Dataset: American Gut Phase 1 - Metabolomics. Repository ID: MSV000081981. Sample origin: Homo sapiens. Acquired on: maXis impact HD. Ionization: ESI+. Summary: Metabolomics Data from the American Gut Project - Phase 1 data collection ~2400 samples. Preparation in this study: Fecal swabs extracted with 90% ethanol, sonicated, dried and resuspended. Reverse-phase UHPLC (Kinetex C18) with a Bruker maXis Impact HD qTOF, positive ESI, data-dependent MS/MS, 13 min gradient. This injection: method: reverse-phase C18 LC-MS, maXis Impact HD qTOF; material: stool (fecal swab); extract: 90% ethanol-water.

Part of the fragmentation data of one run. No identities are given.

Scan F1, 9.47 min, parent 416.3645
93.034  3, 95.086  2, 101.094  2, 119.086  2, 150.066  13, 151.049  2, 151.076  60, 152.082  4, 165.093  6, 177.092  8, 191.107  17, 201.131  2, 205.122  7, 206.138  3, 219.136  4, 277.304  2, 414.384  2, 416.366  100

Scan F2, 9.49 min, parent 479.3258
87.042  2, 98.984  100, 116.996  6, 124.937  6, 138.102  3, 167.067  2, 186.114  2, 243.241  2, 267.173  13, 271.320  2, 311.131  3, 407.185  2, 414.347  2, 431.359  6, 435.361  15, 436.366  4, 477.416  4, 479.326  52

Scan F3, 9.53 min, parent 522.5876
84.042  20, 87.056  14, 98.984  28, 102.098  21, 133.085  26, 160.124  12, 190.907  17, 235.121  15, 264.266  17, 267.172  17, 270.314  13, 311.141  32, 331.327  12, 479.323  100, 480.332  32, 481.347  21, 508.531  13, 518.843  16

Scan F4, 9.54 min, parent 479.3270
98.984  100, 115.048  2, 124.871  3, 124.936  2, 131.084  3, 267.168  9, 268.176  4, 283.185  2, 285.191  3, 311.136  8, 435.362  12, 436.363  4, 459.212  2, 477.318  3, 479.324  75

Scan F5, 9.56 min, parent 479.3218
79.055  3, 85.099  2, 89.060  4, 98.983  89, 99.990  2, 117.000  6, 175.114  2, 208.106  2, 267.172  17, 308.205  4, 311.136  8, 351.151  2, 368.142  3, 431.352  5, 435.280  3, 435.355  11, 436.366  5, 479.324  100

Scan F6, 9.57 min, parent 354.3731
89.061  6, 90.977  9, 112.110  9, 122.087  6, 125.092  6, 145.098  4, 191.108  9, 193.082  5, 272.112  5, 284.291  6, 286.102  6, 298.138  9, 325.374  7, 339.352  4, 352.249  5, 352.355  7, 354.375  100

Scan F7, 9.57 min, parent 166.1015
82.029  4, 98.094  2, 120.077  4, 123.085  4, 124.087  100, 125.069  7, 125.091  7, 126.077  4, 148.090  5, 150.072  3

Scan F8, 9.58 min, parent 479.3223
89.059  5, 98.984  72, 116.993  13, 124.938  8, 142.945  3, 157.127  4, 228.246  4, 243.146  4, 267.180  11, 268.178  3, 269.992  4, 311.131  10, 424.153  4, 431.360  5, 432.365  4, 435.354  12, 436.383  4, 479.326  100

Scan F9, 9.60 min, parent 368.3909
87.100  5, 88.073  4, 97.101  6, 111.078  3, 143.081  3, 158.158  3, 184.181  2, 200.208  3, 227.139  3, 241.191  3, 264.082  2, 293.201  3, 308.333  6, 366.117  3, 366.381  2, 366.406  2, 368.391  100

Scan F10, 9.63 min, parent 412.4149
97.066  6, 97.104  6, 105.046  6, 109.099  7, 111.121  8, 135.117  9, 139.110  7, 141.165  7, 149.129  6, 172.171  8, 203.144  9, 269.182  6, 319.255  7, 368.276  6, 394.408  7, 410.355  10, 410.435  33, 412.417  100

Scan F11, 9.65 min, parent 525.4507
133.103  4, 168.032  4, 250.255  7, 264.272  3, 268.266  4, 285.306  4, 337.895  3, 467.556  3, 481.513  3, 482.266  3, 485.373  4, 506.491  4, 507.494  5, 507.531  4, 522.413  3, 522.597  86, 523.600  30, 525.449  100

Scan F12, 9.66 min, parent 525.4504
250.250  1, 251.255  1, 264.283  1, 265.279  2, 320.187  1, 379.010  1, 480.335  1, 481.521  1, 485.375  1, 488.500  1, 506.484  1, 507.494  1, 510.427  1, 522.600  17, 523.163  1, 523.437  2, 523.605  6, 525.449  100

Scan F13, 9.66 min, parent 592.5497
81.033  5, 113.133  5, 133.085  7, 148.006  6, 170.196  5, 312.289  5, 396.246  6, 474.287  5, 547.491  13, 548.507  5, 589.312  5, 589.388  7, 589.428  6, 589.537  7, 590.393  7, 590.433  14, 590.607  7, 592.556  100

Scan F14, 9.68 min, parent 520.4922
87.055  10, 89.058  14, 98.985  6, 127.101  6, 133.085  18, 175.055  7, 177.112  12, 195.121  14, 417.275  6, 451.315  6, 479.324  19, 480.319  8, 503.374  7, 503.467  100, 504.471  34, 505.478  12, 517.354  6, 520.496  6

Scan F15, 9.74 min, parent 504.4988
85.063  40, 110.107  51, 141.167  29, 151.097  58, 195.123  29, 233.105  28, 307.250  28, 309.086  42, 347.184  31, 366.123  44, 411.280  31, 457.268  49, 459.453  27, 460.458  33, 501.265  41, 501.379  42, 502.372  50, 504.501  100

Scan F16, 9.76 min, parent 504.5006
152.105  67, 159.049  61, 216.271  69, 223.113  72, 295.196  89, 312.296  83, 379.175  53, 399.229  56, 414.252  53, 436.920  58, 437.201  53, 438.192  72, 457.275  61, 487.364  50, 501.391  81, 502.272  100

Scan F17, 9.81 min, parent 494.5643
98.986  20, 158.965  2, 249.829  3, 258.255  2, 267.067  2, 330.072  2, 367.810  2, 391.801  2, 435.361  4, 449.354  2, 452.985  2, 453.350  2, 461.997  3, 490.375  2, 492.213  2, 492.296  2, 492.551  3, 494.564  100

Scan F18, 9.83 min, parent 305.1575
168.034  6, 190.020  4, 212.232  10, 257.141  5, 303.127  6, 303.163  5, 305.159  100

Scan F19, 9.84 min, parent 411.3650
90.974  3, 92.975  4, 107.087  7, 109.103  4, 115.056  6, 147.108  4, 159.117  5, 176.081  3, 190.919  5, 215.069  3, 215.179  7, 229.160  5, 272.144  5, 299.269  4, 349.195  3, 357.138  4, 409.250  8, 411.361  100

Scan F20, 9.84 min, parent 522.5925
83.084  11, 85.065  8, 102.091  10, 135.118  10, 161.131  10, 163.055  8, 185.122  9, 259.937  13, 262.929  9, 266.737  9, 298.278  11, 344.293  9, 400.785  9, 404.321  11, 479.319  100, 480.322  12, 484.316  11, 520.591  11

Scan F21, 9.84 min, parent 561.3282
117.069  6, 124.088  28, 126.067  9, 139.010  6, 157.994  7, 282.279  9, 311.139  7, 327.334  7, 335.258  6, 415.413  6, 427.416  5, 515.294  7, 516.333  6, 516.481  6, 520.607  6, 559.382  56, 559.522  25, 561.321  100

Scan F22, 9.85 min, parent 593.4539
113.130  5, 117.087  7, 128.107  8, 135.116  8, 175.117  6, 184.103  6, 253.276  5, 254.305  9, 310.254  6, 338.352  6, 500.097  7, 521.488  6, 527.179  8, 561.274  9, 590.396  8, 591.413  7, 591.452  12, 593.453  100

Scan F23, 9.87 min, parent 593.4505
159.111  8, 183.212  7, 310.316  11, 327.335  10, 341.280  7, 341.790  7, 446.975  6, 447.403  8, 469.375  6, 553.015  8, 582.966  10, 589.869  7, 590.516  7, 591.340  8, 591.379  10, 591.476  8, 591.498  12, 593.450  100

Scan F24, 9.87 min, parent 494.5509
98.984  100, 116.994  13, 158.967  27, 162.997  15, 194.031  20, 242.286  21, 268.301  26, 304.121  23, 336.792  15, 356.943  13, 375.199  14, 437.214  15, 453.287  17, 457.344  25, 475.843  16, 478.369  15, 492.472  17, 492.550  54

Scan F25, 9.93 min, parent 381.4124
83.084  62, 97.101  85, 101.069  82, 111.118  60, 126.132  82, 130.121  52, 137.134  50, 141.167  57, 147.122  100, 155.181  62, 173.091  55, 183.206  52, 187.105  90, 245.108  50, 338.348  62, 339.092  80, 365.349  50, 379.311  82

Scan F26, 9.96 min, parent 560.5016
87.974  12, 123.088  19, 124.084  38, 125.068  15, 147.013  21, 175.134  13, 206.139  12, 282.281  14, 310.308  12, 457.267  12, 469.305  13, 479.326  21, 491.209  16, 515.317  45, 532.382  17, 557.414  24, 558.902  12, 560.497  100

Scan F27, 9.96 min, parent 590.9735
98.995  44, 186.118  35, 253.288  30, 279.117  33, 341.300  42, 427.418  38, 450.306  35, 457.382  52, 487.325  51, 508.840  39, 515.403  48, 555.808  51, 582.467  67, 587.552  33, 588.349  35, 589.337  46, 589.398  38, 589.432  100

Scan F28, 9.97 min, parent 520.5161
84.042  25, 168.040  15, 175.147  15, 204.185  16, 221.142  15, 252.268  28, 264.270  25, 265.274  17, 266.289  22, 271.324  18, 311.145  17, 479.322  100, 480.330  47, 513.961  17, 517.329  31, 517.382  20, 518.350  24, 520.509  69

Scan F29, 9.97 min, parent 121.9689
98.947  5, 121.967  100

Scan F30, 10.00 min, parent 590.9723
81.033  26, 85.103  39, 113.133  26, 229.066  25, 256.266  26, 359.208  27, 428.361  26, 488.321  31, 545.804  29, 582.964  43, 584.474  31, 587.416  37, 587.552  100, 588.411  60, 588.455  30, 588.547  62, 589.347  43, 589.415  45
